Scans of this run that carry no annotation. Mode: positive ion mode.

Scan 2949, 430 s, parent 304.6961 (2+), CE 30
(58.0419 5)
(68.5459 6)
(73.0289 17)
(80.0548 13)
(87.0441 6)
(89.0598 100)
(90.0630 4)
(102.0676 12)
(107.0702 4)
(130.0863 5)
(133.0859 56)
(155.0994 7)
(164.0707 5)
(177.1120 19)
(180.1017 10)
(181.1052 13)
(199.1245 4)
(415.2534 4)

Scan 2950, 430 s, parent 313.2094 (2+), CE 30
(60.0816 6)
(73.0289 13)
(80.0546 17)
(85.0285 48)
(86.0320 10)
(87.0442 6)
(89.0598 100)
(102.0676 10)
(120.0807 40)
(133.0859 63)
(146.0936 6)
(155.0996 5)
(177.1122 30)
(199.1253 18)
(221.1383 12)
(296.1836 28)
(415.2523 7)
(459.2799 8)

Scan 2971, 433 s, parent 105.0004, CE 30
(50.0449 38)
(68.5242 100)
(68.5281 85)
(69.0616 41)
(76.4262 37)
(81.2106 50)
(85.4067 39)
(89.4651 42)
(97.4229 76)
(97.4286 49)
(99.8139 38)

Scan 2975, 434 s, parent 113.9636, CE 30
(51.8062 86)
(56.0923 81)
(70.2704 100)
(72.6621 70)
(75.8091 76)
(107.5172 70)
(110.7958 75)

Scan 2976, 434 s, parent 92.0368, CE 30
(52.0188 44)
(53.8881 31)
(68.4037 97)
(68.4076 75)
(89.0021 100)

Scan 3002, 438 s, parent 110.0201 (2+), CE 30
(57.7127 26)
(60.8063 23)
(68.3095 22)
(68.3249 100)
(97.4257 66)
(112.7851 27)
(126.1792 24)
(139.0574 27)
(170.5786 27)
(203.5104 23)

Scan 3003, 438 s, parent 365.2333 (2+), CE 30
(59.0497 6)
(68.5097 5)
(68.5135 7)
(73.0288 11)
(80.0546 5)
(84.0811 6)
(86.0965 6)
(87.0441 100)
(89.0598 63)
(97.4266 6)
(131.0699 8)
(133.0859 36)
(173.1287 5)
(175.0968 5)
(177.1122 11)
(296.1826 8)
(338.6884 5)
(347.7147 16)

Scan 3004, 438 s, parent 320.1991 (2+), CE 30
(59.0497 8)
(68.7190 14)
(70.0657 10)
(73.0288 10)
(80.0547 8)
(87.0442 49)
(89.0598 100)
(97.4244 9)
(103.0389 43)
(103.0754 7)
(131.0699 14)
(133.0859 57)
(177.1122 21)
(184.1015 9)
(206.1142 13)
(228.1283 11)
(250.1405 8)
(303.1726 28)

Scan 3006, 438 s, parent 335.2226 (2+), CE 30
(70.0656 7)
(73.0288 14)
(80.0547 10)
(84.0807 6)
(87.0440 8)
(89.0598 100)
(102.0675 10)
(120.0809 10)
(124.0811 7)
(133.0858 55)
(155.0994 8)
(177.1136 17)
(194.0809 5)
(199.1249 9)
(221.1385 11)
(283.1737 4)
(318.1959 21)
(318.6981 11)

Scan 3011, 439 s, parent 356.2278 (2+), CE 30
(59.0497 4)
(73.0288 41)
(87.0441 100)
(89.0597 31)
(101.0596 11)
(131.0700 4)
(133.0858 21)
(177.1124 6)
(283.1751 17)
(311.1695 10)
(339.2012 18)
(356.2277 3)

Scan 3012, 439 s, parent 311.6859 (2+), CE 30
(59.0498 9)
(60.0813 7)
(73.0288 28)
(80.0545 5)
(84.0809 7)
(85.0285 56)
(87.0441 33)
(89.0597 100)
(103.0390 34)
(103.0752 5)
(131.0702 10)
(133.0857 53)
(147.0649 5)
(177.1118 18)
(184.1018 6)
(206.1143 6)
(235.1160 5)
(253.1435 5)

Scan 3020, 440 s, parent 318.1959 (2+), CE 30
(58.0418 8)
(73.0288 24)
(80.0547 18)
(86.0967 5)
(87.0440 7)
(89.0597 100)
(102.0674 13)
(124.0805 6)
(130.0652 6)
(132.0805 8)
(133.0858 53)
(136.0391 10)
(144.0806 10)
(155.0983 7)
(159.0916 31)
(177.1121 18)
(221.1385 5)
(301.1551 25)

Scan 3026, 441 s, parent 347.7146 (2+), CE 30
(59.0497 5)
(67.9695 12)
(73.0290 12)
(73.0653 5)
(80.0547 6)
(87.0441 100)
(89.0597 58)
(97.4254 10)
(102.0672 7)
(113.0595 8)
(121.0647 32)
(123.0439 6)
(131.0700 13)
(133.0859 36)
(138.0912 18)
(177.1119 12)
(302.1388 30)
(303.1420 7)

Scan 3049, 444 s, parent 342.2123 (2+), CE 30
(59.0497 29)
(73.0289 17)
(87.0441 66)
(89.0598 100)
(103.0388 45)
(103.0753 20)
(129.0544 13)
(131.0700 14)
(133.0856 72)
(221.1379 13)
(238.0938 16)
(266.0890 47)
(298.1152 26)
(316.1800 46)
(316.6817 13)
(324.0951 23)
(325.1862 16)
(325.2223 15)

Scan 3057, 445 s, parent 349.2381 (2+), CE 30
(55.7492 4)
(68.6335 13)
(70.0654 10)
(73.0289 11)
(80.0547 5)
(84.0810 5)
(86.0963 12)
(87.0441 17)
(89.0597 100)
(97.4243 9)
(112.0753 6)
(133.0856 45)
(177.1122 17)
(199.1242 9)
(235.1140 5)
(417.5646 5)
(635.3812 8)
(636.3796 5)

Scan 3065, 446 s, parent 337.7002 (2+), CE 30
(68.5286 20)
(68.5325 17)
(70.0658 18)
(84.0810 21)
(86.0965 27)
(87.0441 24)
(89.0597 100)
(97.4269 17)
(116.0706 22)
(133.0857 35)
(137.0454 27)
(143.1176 15)
(166.0877 24)
(178.0858 18)
(210.1154 14)
(437.2357 14)
(481.2633 24)
(525.2888 41)

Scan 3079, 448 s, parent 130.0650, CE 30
(50.9210 74)
(70.1201 100)
(82.0837 81)
(119.6669 85)
(122.0449 81)

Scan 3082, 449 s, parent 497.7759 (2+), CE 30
(70.0656 31)
(84.0446 16)
(86.0966 100)
(98.0601 11)
(102.0549 21)
(126.0548 11)
(132.1019 47)
(195.1125 8)
(197.1283 6)
(199.1805 27)
(227.1756 20)
(243.1343 12)
(411.1868 6)
(508.2402 7)
(637.2822 16)
(671.3224 5)
(768.3766 14)
(863.4483 8)

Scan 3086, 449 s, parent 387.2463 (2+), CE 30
(59.0498 6)
(73.0289 11)
(80.0547 6)
(86.0967 5)
(87.0442 100)
(88.0476 6)
(89.0598 61)
(113.0596 6)
(131.0704 7)
(133.0859 40)
(175.0965 6)
(177.1123 13)
(199.1247 4)
(219.1217 4)
(221.1385 8)
(228.6433 4)
(243.1521 4)
(369.7273 18)

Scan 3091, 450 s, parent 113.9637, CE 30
(56.3275 25)
(60.7323 29)
(61.5807 26)
(68.7738 100)
(71.5653 23)
(94.6763 29)
(96.7628 25)
(97.4248 58)
(103.9673 24)

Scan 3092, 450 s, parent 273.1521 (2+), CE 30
(84.0808 72)
(87.0438 15)
(124.0751 20)
(125.0835 13)
(126.0910 100)
(128.1070 13)
(170.0885 15)
(174.0218 25)
(178.6019 15)
(179.0935 72)
(179.5942 18)
(180.1010 26)
(187.6077 92)
(188.1084 23)
(209.0733 13)
(210.6117 23)
(227.0851 82)
(291.1332 14)

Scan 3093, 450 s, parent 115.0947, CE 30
(56.6257 23)
(64.4328 21)
(68.6454 100)
(73.9050 22)
(97.4253 60)
(109.7771 24)

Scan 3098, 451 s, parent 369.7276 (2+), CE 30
(59.0497 8)
(69.0340 4)
(73.0288 29)
(80.0547 4)
(87.0441 100)
(89.0598 60)
(97.4272 6)
(101.0594 8)
(103.0390 5)
(113.0593 4)
(117.0909 4)
(130.0862 3)
(131.0699 6)
(133.0858 31)
(177.1117 12)
(221.1379 5)
(325.1505 5)
(353.1800 6)

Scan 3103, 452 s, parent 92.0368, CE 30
(52.0189 59)
(54.7287 32)
(59.8678 34)
(77.7373 38)
(80.7434 39)
(87.5600 35)
(89.0020 100)

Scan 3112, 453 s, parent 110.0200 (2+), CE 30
(66.9193 31)
(68.8771 100)
(75.8366 36)
(86.2202 32)
(97.4235 68)
(102.5686 37)
(138.2947 31)
(147.0851 40)
(160.7367 38)

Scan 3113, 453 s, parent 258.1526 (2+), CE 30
(68.4186 4)
(70.0656 5)
(110.0714 3)
(126.0913 18)
(134.0838 8)
(155.0888 5)
(164.0944 100)
(164.5962 16)
(186.6049 9)
(195.6104 17)
(196.1119 3)
(212.1279 3)
(275.1496 3)
(390.2152 6)

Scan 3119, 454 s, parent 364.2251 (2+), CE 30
(59.0497 13)
(68.5174 16)
(73.0289 11)
(87.0441 70)
(89.0597 100)
(103.0390 58)
(109.0571 13)
(131.0703 19)
(133.0861 48)
(147.0648 10)
(175.0965 10)
(177.1117 22)
(199.1254 12)
(221.1379 14)
(338.1931 75)
(338.6950 23)
(346.7067 17)
(347.1998 16)

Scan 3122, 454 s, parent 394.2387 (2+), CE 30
(60.0450 6)
(70.0656 100)
(72.0812 7)
(84.0809 15)
(86.0968 13)
(87.0441 22)
(89.0597 12)
(103.0390 10)
(120.0805 15)
(157.0974 7)
(201.1231 19)
(229.1191 9)
(229.1549 23)
(328.6912 13)
(329.1935 6)
(394.2389 16)
(559.3234 19)
(560.3279 7)

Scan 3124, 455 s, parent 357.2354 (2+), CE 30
(58.0419 4)
(73.0289 17)
(80.0547 14)
(87.0441 8)
(89.0598 100)
(90.0629 3)
(102.0675 12)
(124.0807 7)
(133.0858 56)
(155.0990 6)
(177.1121 23)
(199.1252 11)
(221.1384 14)
(243.1516 8)
(340.2093 40)
(340.7109 12)
(459.2794 4)
(503.3061 4)

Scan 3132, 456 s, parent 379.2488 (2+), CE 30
(68.2736 18)
(73.0288 16)
(80.0546 14)
(87.0440 16)
(89.0597 100)
(133.0858 54)
(149.0597 57)
(175.0752 49)
(177.1123 26)
(199.1254 12)
(205.0860 8)
(209.0804 10)
(221.1382 15)
(235.0964 75)
(327.1218 21)
(340.2084 26)
(340.7123 10)
(362.2207 28)

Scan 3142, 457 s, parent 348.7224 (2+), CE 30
(58.0419 5)
(73.0288 19)
(80.0547 15)
(87.0441 8)
(89.0597 100)
(90.0630 4)
(102.0675 13)
(124.0806 6)
(133.0858 56)
(155.0990 8)
(177.1120 26)
(199.1251 12)
(221.1384 10)
(243.1516 3)
(340.2091 7)
(459.2803 3)
(503.3061 3)

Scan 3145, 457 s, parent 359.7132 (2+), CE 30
(68.2864 21)
(87.0441 16)
(89.0597 100)
(97.4238 13)
(133.0858 39)
(166.0902 21)
(177.1120 18)
(188.1023 20)
(210.1168 19)
(232.1293 11)
(342.2168 9)
(351.1996 27)
(351.7021 10)
(437.2339 11)
(481.2625 26)
(525.2899 40)
(569.3114 29)
(570.3140 9)

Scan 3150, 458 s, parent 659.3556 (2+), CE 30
(120.0806 8)
(129.1021 20)
(147.0761 10)
(157.0608 24)
(157.0968 8)
(159.0768 8)
(175.0714 15)
(226.1551 30)
(228.0981 26)
(229.1547 100)
(268.1294 9)
(333.1414 18)
(376.2222 8)
(493.2882 12)
(659.3569 100)
(985.5718 17)
(1089.5563 31)
(1090.5565 11)

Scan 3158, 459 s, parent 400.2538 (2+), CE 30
(59.0497 5)
(73.0288 22)
(86.0967 3)
(87.0441 100)
(89.0597 28)
(101.0595 10)
(103.0390 6)
(131.0702 5)
(133.0857 15)
(177.1125 6)
(219.1220 6)
(327.2008 4)
(355.1948 4)
(383.2274 17)
(400.2565 4)

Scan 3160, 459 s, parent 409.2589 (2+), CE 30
(68.3613 6)
(73.0289 11)
(80.0547 7)
(87.0441 100)
(89.0597 68)
(102.0673 5)
(124.0806 4)
(131.0701 11)
(133.0857 39)
(177.1124 12)
(178.0862 4)
(199.1253 4)
(221.1380 8)
(228.6427 5)
(243.1514 4)
(340.2078 4)
(391.7400 20)
(392.2413 8)

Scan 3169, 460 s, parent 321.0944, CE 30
(70.0656 2)
(71.0860 2)
(72.0811 2)
(75.0409 1)
(84.0808 4)
(86.0967 2)
(105.8898 2)
(112.0300 2)
(176.8935 2)
(191.0014 1)
(216.1693 2)
(265.2459 2)
(285.1222 3)
(303.1317 2)
(321.0944 100)

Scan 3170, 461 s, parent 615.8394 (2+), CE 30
(120.0806 11)
(129.1020 18)
(131.0814 28)
(157.0973 11)
(159.0763 28)
(185.0924 9)
(226.1548 23)
(229.1548 100)
(246.1085 12)
(268.1301 9)
(493.2892 34)
(493.7924 14)
(536.8055 26)
(606.8327 14)
(615.8400 50)
(985.5751 9)
(1002.5260 27)
(1003.5279 10)

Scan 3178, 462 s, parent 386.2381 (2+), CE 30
(59.0498 56)
(67.8232 37)
(73.0289 45)
(80.0548 11)
(87.0442 53)
(89.0598 100)
(96.0555 18)
(97.4213 10)
(103.0390 47)
(103.0754 34)
(133.0858 55)
(177.1122 26)
(221.1380 9)
(261.1341 25)
(341.2165 16)
(360.2068 15)
(369.2523 18)
(386.2356 16)

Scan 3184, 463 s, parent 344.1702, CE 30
(72.0810 32)
(84.0806 35)
(86.0966 100)
(89.0597 92)
(124.0750 38)
(125.0838 29)
(280.2302 38)
(323.2666 31)
(327.2005 33)

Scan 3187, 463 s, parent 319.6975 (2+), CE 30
(70.0656 100)
(72.0812 24)
(86.0967 5)
(97.4281 4)
(118.0858 4)
(127.0867 5)
(141.1017 4)
(169.0973 4)
(183.1493 9)
(186.1237 23)
(211.1437 6)
(214.1189 10)
(215.1390 27)
(249.1235 5)
(277.1191 3)
(301.1551 5)
(311.1715 4)
(424.2541 5)

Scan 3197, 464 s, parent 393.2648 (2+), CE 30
(68.2815 13)
(73.0289 6)
(80.0545 4)
(86.0964 4)
(87.0441 33)
(89.0597 100)
(90.0631 6)
(97.4281 6)
(103.0390 17)
(131.0703 8)
(133.0857 47)
(149.0234 9)
(150.0268 6)
(177.1117 17)
(180.1017 3)
(221.1382 6)
(723.4348 11)
(740.4604 13)

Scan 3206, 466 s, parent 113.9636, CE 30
(50.5479 18)
(58.2184 21)
(62.0449 22)
(68.1380 46)
(68.1419 100)
(76.5590 19)
(79.9668 19)
(84.9240 21)
(97.4226 38)
(100.3668 19)

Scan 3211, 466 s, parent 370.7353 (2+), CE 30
(58.0419 5)
(73.0288 18)
(80.0547 14)
(87.0441 11)
(89.0597 100)
(90.0629 3)
(102.0674 11)
(124.0805 5)
(133.0857 55)
(155.0989 7)
(177.1120 24)
(199.1251 12)
(221.1383 15)
(243.1515 6)
(362.2220 12)
(362.7240 4)
(503.3052 3)
(547.3315 3)

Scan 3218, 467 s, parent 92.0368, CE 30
(52.0187 73)
(80.7888 48)
(89.0020 100)

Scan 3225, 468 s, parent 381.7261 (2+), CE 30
(87.0441 13)
(89.0597 100)
(133.0855 42)
(164.0702 18)
(177.1122 16)
(180.1016 18)
(182.0813 29)
(188.1032 14)
(192.0652 16)
(210.1166 12)
(232.1290 13)
(304.1726 12)
(364.2270 13)
(373.2139 25)
(373.7147 15)
(525.2877 25)
(569.3123 30)
(613.3405 31)

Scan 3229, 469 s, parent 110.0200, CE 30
(53.1997 15)
(65.1692 15)
(68.2030 100)
(70.9945 16)
(97.4277 28)

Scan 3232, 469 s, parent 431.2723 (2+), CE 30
(68.2806 8)
(73.0288 10)
(73.0652 4)
(87.0441 100)
(89.0598 74)
(97.4270 6)
(102.0675 5)
(113.0599 5)
(131.0700 11)
(133.0859 40)
(155.0990 5)
(175.0963 5)
(177.1118 14)
(221.1369 5)
(228.6433 9)
(243.1520 4)
(413.7531 23)
(414.2534 11)

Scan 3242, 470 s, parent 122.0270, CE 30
(65.8358 18)
(67.8474 76)
(67.8514 100)
(76.3656 17)
(78.8502 23)
(97.4200 31)
(97.4269 77)
(120.1731 20)

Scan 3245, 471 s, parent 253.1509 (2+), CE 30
(60.0813 30)
(67.0547 20)
(69.0702 19)
(76.0220 14)
(81.0700 27)
(85.0286 100)
(95.0854 29)
(98.9840 38)
(105.0006 11)
(109.1013 27)
(122.0269 38)
(155.6042 37)
(162.6120 57)
(183.6356 39)
(223.1684 17)
(258.1695 12)
(260.1497 15)
(384.2748 31)

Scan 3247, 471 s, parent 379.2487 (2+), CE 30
(58.0419 5)
(73.0289 16)
(80.0547 14)
(87.0441 11)
(89.0598 100)
(102.0675 12)
(133.0858 56)
(155.0992 7)
(177.1121 22)
(180.1018 28)
(199.1252 13)
(221.1386 18)
(243.1516 10)
(265.1650 6)
(303.1704 20)
(362.2225 58)
(362.7240 20)
(370.7358 6)

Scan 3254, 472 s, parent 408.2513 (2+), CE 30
(59.0496 15)
(73.0288 20)
(80.0550 10)
(87.0442 55)
(89.0597 100)
(103.0390 64)
(103.0752 9)
(128.1069 24)
(131.0702 12)
(133.0860 57)
(177.1120 20)
(199.1248 10)
(221.1380 11)
(382.2197 23)
(382.7227 8)
(390.7321 10)
(391.2257 8)
(399.7378 8)

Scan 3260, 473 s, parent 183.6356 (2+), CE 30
(60.0815 27)
(67.0548 15)
(68.2596 20)
(81.0701 21)
(85.0286 100)
(95.0854 28)
(97.4230 11)
(105.0334 89)
(107.0854 12)
(109.1010 11)
(113.9635 56)
(131.9743 41)
(141.9584 14)
(155.6045 26)
(155.9748 15)
(159.9693 18)
(162.6118 24)
(163.1131 10)

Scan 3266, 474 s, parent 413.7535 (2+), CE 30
(59.0496 28)
(73.0288 34)
(80.0548 4)
(84.0809 4)
(87.0441 100)
(89.0597 85)
(101.0596 7)
(103.0389 7)
(113.0598 4)
(117.0910 9)
(131.0700 10)
(133.0857 46)
(175.0965 4)
(177.1117 14)
(199.1258 4)
(221.1384 6)
(228.6444 4)
(239.1479 10)

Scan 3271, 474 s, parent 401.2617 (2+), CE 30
(58.0419 4)
(73.0288 15)
(80.0547 13)
(87.0441 10)
(89.0597 100)
(102.0674 11)
(124.0805 5)
(133.0857 56)
(155.0988 5)
(177.1120 23)
(199.1251 11)
(221.1383 15)
(243.1514 11)
(265.1644 4)
(384.2350 46)
(384.7368 17)
(392.7483 11)
(393.2494 5)

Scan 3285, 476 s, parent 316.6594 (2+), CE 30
(68.2099 53)
(72.0812 12)
(84.0808 15)
(87.0443 13)
(97.4227 17)
(105.0007 12)
(122.0269 76)
(124.0756 26)
(125.0839 37)
(126.0911 32)
(154.0862 100)
(166.0863 12)
(170.0600 14)
(199.0534 31)
(256.1493 16)
(387.2154 44)
(388.2187 17)
(511.2894 22)

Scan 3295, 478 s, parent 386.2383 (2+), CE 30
(59.0498 14)
(68.0693 14)
(73.0289 21)
(80.0549 11)
(87.0442 33)
(89.0598 100)
(90.0633 7)
(102.0674 10)
(103.0390 64)
(103.0754 13)
(124.0807 7)
(131.0702 8)
(133.0859 56)
(177.1120 16)
(199.1255 9)
(221.1388 18)
(369.2110 17)
(377.7249 10)

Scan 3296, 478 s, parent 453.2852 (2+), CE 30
(73.0289 8)
(80.0546 5)
(87.0442 100)
(88.0476 4)
(89.0598 59)
(97.4242 13)
(102.0675 9)
(131.0701 8)
(133.0860 44)
(175.0967 6)
(177.1127 12)
(221.1385 6)
(228.6437 6)
(229.6517 4)
(251.6640 4)
(355.2640 8)
(435.7681 18)
(436.2691 6)

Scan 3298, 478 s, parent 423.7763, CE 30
(89.0597 12)
(124.0754 16)
(133.0856 7)
(180.1016 100)
(303.1701 61)
(384.2345 3)

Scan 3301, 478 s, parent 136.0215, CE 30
(58.0552 32)
(77.0495 33)
(88.0409 27)
(136.0217 100)

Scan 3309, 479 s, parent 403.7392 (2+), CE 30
(68.2440 25)
(68.2479 31)
(86.0967 19)
(87.0442 34)
(89.0598 100)
(97.4215 18)
(97.4276 19)
(99.5598 34)
(121.5733 15)
(133.0856 34)
(154.0864 20)
(166.0875 19)
(177.1131 13)
(193.0499 19)
(206.1165 12)
(395.2244 12)
(569.3149 17)
(613.3429 12)

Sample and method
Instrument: Thermo Scientific Q Exactive Plus
Repository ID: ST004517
